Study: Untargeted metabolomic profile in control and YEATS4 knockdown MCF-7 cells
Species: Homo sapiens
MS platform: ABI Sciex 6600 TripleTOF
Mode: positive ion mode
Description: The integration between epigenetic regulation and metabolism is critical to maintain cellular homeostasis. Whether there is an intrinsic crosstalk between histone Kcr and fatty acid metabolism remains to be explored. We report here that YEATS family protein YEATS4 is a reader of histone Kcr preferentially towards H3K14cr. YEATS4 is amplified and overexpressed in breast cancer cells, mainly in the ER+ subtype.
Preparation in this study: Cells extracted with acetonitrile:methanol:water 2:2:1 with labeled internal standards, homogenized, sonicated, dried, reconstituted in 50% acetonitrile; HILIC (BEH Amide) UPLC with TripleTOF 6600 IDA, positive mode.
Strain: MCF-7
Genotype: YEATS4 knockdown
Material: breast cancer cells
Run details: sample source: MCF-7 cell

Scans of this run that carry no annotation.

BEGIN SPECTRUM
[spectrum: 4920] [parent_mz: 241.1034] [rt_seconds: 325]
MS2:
98.977: 100
58.067: 18
128.108: 15
84.083: 14
196.110: 10
152.018: 6
54.988: 4
98.066: 4
126.096: 4
144.112: 4
END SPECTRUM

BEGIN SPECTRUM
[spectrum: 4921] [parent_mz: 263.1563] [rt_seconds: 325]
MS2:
132.082: 100
90.058: 35
44.051: 4
END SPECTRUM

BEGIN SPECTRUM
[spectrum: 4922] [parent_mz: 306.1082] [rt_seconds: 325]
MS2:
132.082: 100
90.058: 40
END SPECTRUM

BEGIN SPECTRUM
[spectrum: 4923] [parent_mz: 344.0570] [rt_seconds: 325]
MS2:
98.988: 100
132.082: 100
70.068: 67
174.995: 67
327.092: 67
344.062: 67
44.049: 33
90.052: 33
116.071: 33
128.003: 33
207.922: 33
213.980: 33
230.941: 33
233.047: 33
END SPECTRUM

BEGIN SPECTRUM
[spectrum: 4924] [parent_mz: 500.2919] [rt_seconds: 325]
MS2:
367.241: 100
155.089: 80
132.078: 60
339.264: 60
500.293: 60
185.064: 40
240.179: 40
268.184: 40
70.068: 20
72.082: 20
233.120: 20
344.067: 20
349.203: 20
349.416: 20
END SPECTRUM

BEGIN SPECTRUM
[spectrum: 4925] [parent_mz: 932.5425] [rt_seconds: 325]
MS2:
932.555: 100
118.121: 7
207.956: 7
236.067: 7
249.840: 7
268.180: 7
330.149: 7
367.265: 7
420.079: 7
432.208: 7
500.271: 7
506.457: 7
681.509: 7
763.393: 7
END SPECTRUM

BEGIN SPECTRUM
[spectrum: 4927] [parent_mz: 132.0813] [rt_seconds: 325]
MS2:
44.052: 100
43.031: 34
90.058: 8
END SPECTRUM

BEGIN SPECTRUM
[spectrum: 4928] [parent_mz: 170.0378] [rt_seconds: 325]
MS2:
44.050: 100
90.058: 82
110.074: 30
43.028: 19
87.081: 13
72.058: 9
68.052: 7
86.062: 7
42.034: 6
69.046: 6
124.090: 6
132.080: 6
58.052: 4
END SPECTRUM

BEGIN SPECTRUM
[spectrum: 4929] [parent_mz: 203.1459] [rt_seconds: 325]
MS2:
84.083: 100
114.094: 55
72.082: 34
143.121: 20
60.046: 6
144.108: 4
55.055: 4
70.065: 3
98.062: 3
END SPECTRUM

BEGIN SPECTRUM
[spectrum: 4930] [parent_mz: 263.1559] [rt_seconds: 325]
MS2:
132.082: 100
90.058: 34
END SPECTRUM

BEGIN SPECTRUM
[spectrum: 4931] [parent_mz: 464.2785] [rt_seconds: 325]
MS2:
132.080: 100
90.058: 32
END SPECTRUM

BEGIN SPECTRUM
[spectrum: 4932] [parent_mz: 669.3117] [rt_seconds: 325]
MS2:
669.314: 100
464.275: 67
507.245: 36
345.074: 24
435.188: 24
651.304: 24
59.948: 12
115.081: 12
144.929: 12
170.041: 12
175.075: 12
199.049: 12
214.830: 12
219.871: 12
END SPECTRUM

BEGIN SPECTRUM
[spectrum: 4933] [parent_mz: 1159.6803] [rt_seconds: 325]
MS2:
1159.695: 100
989.169: 15
69.972: 7
165.986: 7
178.867: 7
193.134: 7
204.210: 7
300.868: 7
308.860: 7
309.834: 7
324.715: 7
328.744: 7
330.883: 7
341.068: 7
END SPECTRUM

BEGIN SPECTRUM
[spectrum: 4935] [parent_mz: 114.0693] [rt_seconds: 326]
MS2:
44.050: 100
43.033: 16
41.040: 8
42.036: 4
70.049: 4
81.934: 4
40.049: 3
43.941: 3
52.034: 3
56.051: 3
60.990: 3
63.997: 3
68.055: 3
69.039: 3
END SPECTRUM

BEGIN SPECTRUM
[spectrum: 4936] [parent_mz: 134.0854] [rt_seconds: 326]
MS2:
44.050: 100
43.030: 26
45.053: 12
92.061: 10
46.057: 7
END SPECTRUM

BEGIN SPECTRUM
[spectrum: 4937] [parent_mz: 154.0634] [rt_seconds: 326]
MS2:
43.028: 100
40.963: 50
44.049: 50
87.089: 50
118.109: 50
136.047: 50
151.184: 50
42.008: 43
45.057: 43
52.985: 43
54.921: 43
58.925: 43
61.916: 43
66.895: 43
END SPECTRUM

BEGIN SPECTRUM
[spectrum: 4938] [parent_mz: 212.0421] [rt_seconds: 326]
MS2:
98.979: 100
45.036: 50
56.968: 33
152.022: 33
40.053: 17
74.078: 17
80.982: 17
89.060: 17
91.038: 17
109.996: 17
167.078: 17
177.112: 17
195.165: 17
41.068: 14
END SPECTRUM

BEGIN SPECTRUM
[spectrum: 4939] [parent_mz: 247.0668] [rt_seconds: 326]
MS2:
98.987: 100
80.977: 4
END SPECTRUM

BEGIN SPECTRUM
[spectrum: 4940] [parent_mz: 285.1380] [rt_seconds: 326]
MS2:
136.052: 100
98.989: 18
154.063: 16
END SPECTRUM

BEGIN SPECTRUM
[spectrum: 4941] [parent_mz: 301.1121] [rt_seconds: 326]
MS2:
170.038: 100
136.050: 53
152.031: 49
126.037: 16
154.066: 16
128.001: 12
265.082: 12
132.080: 8
153.016: 8
194.049: 8
118.990: 4
133.072: 4
136.947: 4
155.171: 4
END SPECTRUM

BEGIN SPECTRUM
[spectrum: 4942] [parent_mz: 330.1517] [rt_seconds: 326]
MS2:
97.032: 100
115.042: 56
85.034: 52
69.034: 49
145.055: 44
73.030: 36
57.035: 32
133.052: 25
163.068: 25
127.040: 19
45.033: 13
61.031: 13
109.036: 13
241.075: 13
END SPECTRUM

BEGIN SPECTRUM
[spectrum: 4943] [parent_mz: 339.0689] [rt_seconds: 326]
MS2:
165.972: 100
256.979: 75
98.989: 50
208.001: 50
57.036: 25
73.032: 25
74.097: 25
115.042: 25
118.947: 25
132.083: 25
170.043: 25
208.180: 25
238.099: 25
238.759: 25
END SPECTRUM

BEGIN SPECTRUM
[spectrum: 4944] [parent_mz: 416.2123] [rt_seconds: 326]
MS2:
154.065: 100
136.050: 35
170.038: 7
249.998: 5
223.121: 5
306.024: 4
END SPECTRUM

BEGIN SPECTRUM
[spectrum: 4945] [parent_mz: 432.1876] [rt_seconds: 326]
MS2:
170.038: 100
152.029: 9
265.080: 7
283.093: 4
END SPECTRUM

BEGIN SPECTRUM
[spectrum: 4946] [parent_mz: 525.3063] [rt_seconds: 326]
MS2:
132.080: 100
263.159: 19
170.041: 4
END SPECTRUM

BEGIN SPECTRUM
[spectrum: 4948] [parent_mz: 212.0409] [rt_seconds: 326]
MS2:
152.024: 100
98.982: 75
136.027: 25
178.931: 25
40.963: 21
57.957: 21
64.076: 21
65.910: 21
68.042: 21
69.041: 21
70.045: 21
70.914: 21
71.955: 21
72.057: 21
END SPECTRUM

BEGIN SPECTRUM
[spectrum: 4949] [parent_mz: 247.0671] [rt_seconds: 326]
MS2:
98.987: 100
80.977: 3
END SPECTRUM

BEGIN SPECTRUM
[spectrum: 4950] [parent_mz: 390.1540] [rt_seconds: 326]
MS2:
98.987: 100
265.080: 10
80.974: 8
152.017: 6
283.090: 6
57.035: 4
173.025: 4
194.035: 4
222.077: 4
239.098: 4
330.037: 4
END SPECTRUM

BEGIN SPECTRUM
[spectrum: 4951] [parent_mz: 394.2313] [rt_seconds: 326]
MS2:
132.080: 100
245.063: 13
265.080: 13
71.056: 6
78.084: 6
83.901: 6
90.057: 6
113.033: 6
147.972: 6
171.078: 6
269.090: 6
377.244: 6
383.683: 6
239.772: 5
END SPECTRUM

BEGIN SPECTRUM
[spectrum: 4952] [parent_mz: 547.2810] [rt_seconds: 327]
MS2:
154.063: 100
285.132: 77
170.038: 52
306.029: 43
324.039: 31
398.190: 24
362.166: 22
267.116: 18
398.078: 17
380.181: 15
416.200: 8
416.082: 7
132.078: 6
223.119: 6
END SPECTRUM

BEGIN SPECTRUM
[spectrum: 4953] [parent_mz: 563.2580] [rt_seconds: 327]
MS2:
170.038: 100
301.105: 35
283.095: 22
378.148: 12
414.167: 10
396.157: 8
432.188: 6
265.082: 5
END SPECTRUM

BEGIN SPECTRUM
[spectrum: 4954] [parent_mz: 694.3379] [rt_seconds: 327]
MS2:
301.115: 100
170.038: 94
432.183: 36
414.170: 9
563.257: 6
378.140: 4
END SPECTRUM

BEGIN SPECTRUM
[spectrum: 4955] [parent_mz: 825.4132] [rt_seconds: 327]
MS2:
432.185: 100
301.110: 23
563.251: 18
170.034: 9
END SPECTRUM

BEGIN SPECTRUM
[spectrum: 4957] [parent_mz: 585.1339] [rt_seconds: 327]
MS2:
322.985: 100
323.094: 52
192.020: 33
362.000: 31
132.081: 9
454.153: 9
454.049: 8
436.156: 7
230.930: 3
END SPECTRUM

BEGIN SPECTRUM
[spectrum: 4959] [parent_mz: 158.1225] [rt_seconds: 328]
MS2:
84.084: 100
158.122: 96
116.074: 27
58.067: 21
74.061: 19
85.091: 19
98.101: 16
86.099: 10
73.030: 8
70.066: 8
72.083: 4
57.059: 3
END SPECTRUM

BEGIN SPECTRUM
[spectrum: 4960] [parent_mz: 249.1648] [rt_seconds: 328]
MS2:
118.090: 100
132.080: 9
90.056: 3
98.987: 3
100.991: 3
END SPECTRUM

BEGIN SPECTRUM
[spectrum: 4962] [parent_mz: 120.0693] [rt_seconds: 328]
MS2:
56.052: 100
74.064: 20
57.036: 15
END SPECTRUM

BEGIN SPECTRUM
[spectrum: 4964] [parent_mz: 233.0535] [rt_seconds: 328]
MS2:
84.083: 100
113.992: 91
72.958: 31
67.983: 12
174.056: 12
56.966: 8
70.001: 8
85.029: 8
86.035: 8
118.095: 8
132.005: 8
50.011: 4
56.053: 4
65.949: 4
END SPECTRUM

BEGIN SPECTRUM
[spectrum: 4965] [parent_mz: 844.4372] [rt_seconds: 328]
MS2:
844.439: 100
170.037: 7
782.132: 7
56.965: 5
180.008: 5
552.082: 5
656.356: 5
665.642: 5
702.730: 5
716.386: 5
725.098: 5
172.140: 2
172.803: 2
173.883: 2
END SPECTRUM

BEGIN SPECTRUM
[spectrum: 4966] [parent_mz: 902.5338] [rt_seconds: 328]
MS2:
746.280: 100
902.522: 83
768.296: 41
746.798: 39
768.799: 33
761.293: 26
783.324: 17
844.451: 17
180.009: 13
624.387: 13
732.100: 13
752.296: 13
760.800: 13
761.820: 13
END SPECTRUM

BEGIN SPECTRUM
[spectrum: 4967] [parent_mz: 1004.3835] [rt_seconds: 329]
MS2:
885.245: 100
1004.382: 65
722.213: 19
746.775: 19
902.425: 19
497.370: 14
766.163: 14
863.263: 14
195.978: 9
428.043: 9
559.118: 9
761.285: 9
781.248: 9
825.806: 9
END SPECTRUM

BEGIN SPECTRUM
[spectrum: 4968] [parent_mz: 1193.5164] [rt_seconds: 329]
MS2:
1193.524: 100
141.051: 9
275.201: 9
300.005: 9
694.517: 9
864.288: 9
885.241: 9
930.088: 9
1004.364: 9
1004.631: 9
1074.355: 9
1100.674: 9
1103.133: 9
1133.956: 9
END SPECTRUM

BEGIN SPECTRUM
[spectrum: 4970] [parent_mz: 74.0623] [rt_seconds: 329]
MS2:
57.034: 100
56.051: 85
44.051: 21
42.012: 16
45.041: 16
41.029: 11
43.022: 11
53.015: 11
57.525: 11
58.066: 11
74.064: 11
40.019: 5
42.896: 5
44.668: 5
END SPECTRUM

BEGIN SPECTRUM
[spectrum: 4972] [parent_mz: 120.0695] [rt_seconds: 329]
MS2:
56.051: 100
74.063: 18
57.035: 17
END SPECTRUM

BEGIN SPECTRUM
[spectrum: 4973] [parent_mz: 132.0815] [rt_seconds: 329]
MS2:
44.050: 100
43.030: 24
90.058: 6
END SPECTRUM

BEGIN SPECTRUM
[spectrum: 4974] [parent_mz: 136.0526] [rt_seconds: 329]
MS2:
44.051: 100
90.056: 81
119.040: 39
87.081: 34
43.033: 14
58.055: 14
68.054: 14
72.061: 14
94.040: 14
109.012: 14
132.078: 14
41.044: 7
42.023: 7
53.033: 7
END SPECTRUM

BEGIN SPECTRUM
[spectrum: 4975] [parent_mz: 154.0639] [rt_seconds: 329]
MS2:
136.053: 100
42.035: 40
43.017: 20
66.084: 20
70.043: 20
95.042: 20
112.065: 20
114.073: 20
119.042: 20
137.060: 20
44.055: 17
49.047: 17
49.930: 17
51.921: 17
END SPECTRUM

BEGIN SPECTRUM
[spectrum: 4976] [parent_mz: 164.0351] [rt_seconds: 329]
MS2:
62.983: 100
END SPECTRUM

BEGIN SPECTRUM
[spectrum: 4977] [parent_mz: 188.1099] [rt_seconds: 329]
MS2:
84.047: 100
130.053: 11
62.983: 5
42.034: 4
56.052: 4
102.057: 3
END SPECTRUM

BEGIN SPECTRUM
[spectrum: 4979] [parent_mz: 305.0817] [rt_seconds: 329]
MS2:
164.035: 100
120.007: 31
62.983: 5
END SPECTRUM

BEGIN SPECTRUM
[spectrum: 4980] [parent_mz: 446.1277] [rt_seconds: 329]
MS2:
164.035: 100
305.083: 17
120.007: 6
END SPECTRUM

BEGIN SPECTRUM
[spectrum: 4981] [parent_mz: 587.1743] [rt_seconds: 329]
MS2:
446.129: 100
164.036: 25
305.083: 23
587.173: 4
END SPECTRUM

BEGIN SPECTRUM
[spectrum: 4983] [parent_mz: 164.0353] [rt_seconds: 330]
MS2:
62.984: 100
END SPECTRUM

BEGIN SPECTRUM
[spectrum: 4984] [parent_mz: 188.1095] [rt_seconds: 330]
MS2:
84.047: 100
130.054: 12
85.030: 6
62.984: 5
60.044: 3
56.051: 3
END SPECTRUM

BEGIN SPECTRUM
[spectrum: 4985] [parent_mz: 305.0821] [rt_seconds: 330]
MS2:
164.036: 100
120.007: 34
62.984: 6
END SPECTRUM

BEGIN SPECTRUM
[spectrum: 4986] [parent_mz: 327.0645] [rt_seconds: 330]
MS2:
141.989: 100
164.035: 67
120.007: 30
239.006: 18
159.997: 10
117.992: 6
112.958: 4
END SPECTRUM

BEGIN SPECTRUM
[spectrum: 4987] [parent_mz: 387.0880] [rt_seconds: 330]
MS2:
164.035: 100
120.007: 16
END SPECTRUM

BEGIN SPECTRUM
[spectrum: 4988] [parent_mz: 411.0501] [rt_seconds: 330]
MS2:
128.959: 100
305.021: 19
164.035: 19
237.997: 7
260.990: 7
349.043: 6
120.007: 4
270.001: 4
END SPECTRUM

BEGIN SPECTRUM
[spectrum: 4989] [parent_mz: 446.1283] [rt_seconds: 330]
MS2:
164.035: 100
305.080: 18
120.007: 5
END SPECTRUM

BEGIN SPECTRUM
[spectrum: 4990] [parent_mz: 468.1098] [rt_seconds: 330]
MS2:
164.033: 100
336.028: 94
239.010: 53
283.040: 34
305.075: 32
327.061: 19
354.041: 15
120.008: 11
141.990: 9
380.055: 9
128.957: 7
234.922: 7
257.028: 7
424.075: 7
END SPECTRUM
